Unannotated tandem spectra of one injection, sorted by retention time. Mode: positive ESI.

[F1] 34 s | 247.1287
84.0432 33
84.0822 22
118.0875 100
119.0894 11
129.1043 12
130.0523 14
158.0909 12
184.1004 26
202.1460 14
225.0940 13
229.1228 11
230.1024 31
231.1132 15
235.9642 14

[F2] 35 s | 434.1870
159.0564 3
169.0990 13
170.0973 3
170.1320 3
201.0401 3
201.0695 10
215.0897 3
218.0856 3
257.1992 5
289.1703 5
406.2049 3
416.1543 5
416.1773 6
434.1887 100

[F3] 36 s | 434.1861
137.0469 3
169.0963 8
193.0461 3
201.0702 12
222.1603 3
240.1714 3
257.1959 3
271.1577 3
323.1561 4
392.1804 7
416.1888 4
417.1564 3
417.1797 4
434.1909 100

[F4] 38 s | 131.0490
77.0375 9
84.0825 9
84.9430 9
86.0951 40
99.0355 10
103.0531 100
105.0433 8
115.0772 10
126.0384 7
131.0505 67

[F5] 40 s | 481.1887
120.0796 2
166.0864 4
166.1465 2
257.0778 3
268.1240 2
277.1301 2
281.1363 3
301.1447 2
316.1273 3
421.1665 3
442.1789 3
463.1817 3
464.1009 3
481.1900 100

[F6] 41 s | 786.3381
120.0812 4
143.0700 10
166.0852 6
203.0906 3
221.0999 8
383.1559 3
441.1894 4
455.9909 3
477.9981 4
540.0094 5
558.0190 4
622.0286 100
623.0289 19
786.3396 3

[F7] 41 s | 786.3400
113.0603 2
120.0826 4
143.0728 3
166.0869 10
203.0931 7
221.1027 16
222.1021 3
383.1481 3
441.1890 4
475.9973 2
540.0073 4
622.0295 100
623.0310 18
786.3323 3

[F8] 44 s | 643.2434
166.0914 11
167.0971 6
189.0508 6
198.0404 7
320.1506 5
339.1057 5
371.0744 7
395.6889 7
408.0514 6
423.1414 6
477.6964 5
627.0185 6
640.2533 6
643.2414 100

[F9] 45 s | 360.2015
84.0832 4
93.0447 4
98.0532 5
120.0806 57
121.0841 6
140.0705 4
166.0853 100
167.0850 9
193.0390 5
195.1228 49
283.0784 5
314.2074 9
343.2005 4
353.1183 7

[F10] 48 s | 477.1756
113.0601 12
143.0732 18
155.0695 9
164.0219 7
200.0572 8
203.0942 7
218.0724 19
220.1225 6
242.0986 15
258.0663 8
276.0747 39
294.0843 19
295.0916 7
477.1771 100

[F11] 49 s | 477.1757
103.0373 12
143.0707 9
164.0225 15
185.0860 10
186.0863 16
203.0905 11
217.1035 10
228.0483 10
258.0742 38
276.0759 62
279.1438 8
294.0867 25
459.1660 11
477.1793 100

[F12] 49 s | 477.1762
128.0040 8
185.0799 6
186.0847 6
200.0642 10
203.0965 6
236.0787 6
242.0993 11
258.0739 15
276.0759 24
279.1431 5
294.0860 15
428.0830 5
459.1601 8
477.1762 100

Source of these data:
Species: Homo sapiens
Instrument: maXis impact HD
Preparation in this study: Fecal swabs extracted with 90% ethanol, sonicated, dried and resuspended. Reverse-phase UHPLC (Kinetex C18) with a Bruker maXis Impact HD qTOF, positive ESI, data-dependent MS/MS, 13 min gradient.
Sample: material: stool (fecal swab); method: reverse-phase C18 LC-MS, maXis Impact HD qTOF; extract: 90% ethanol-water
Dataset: American Gut Phase 1 - Metabolomics
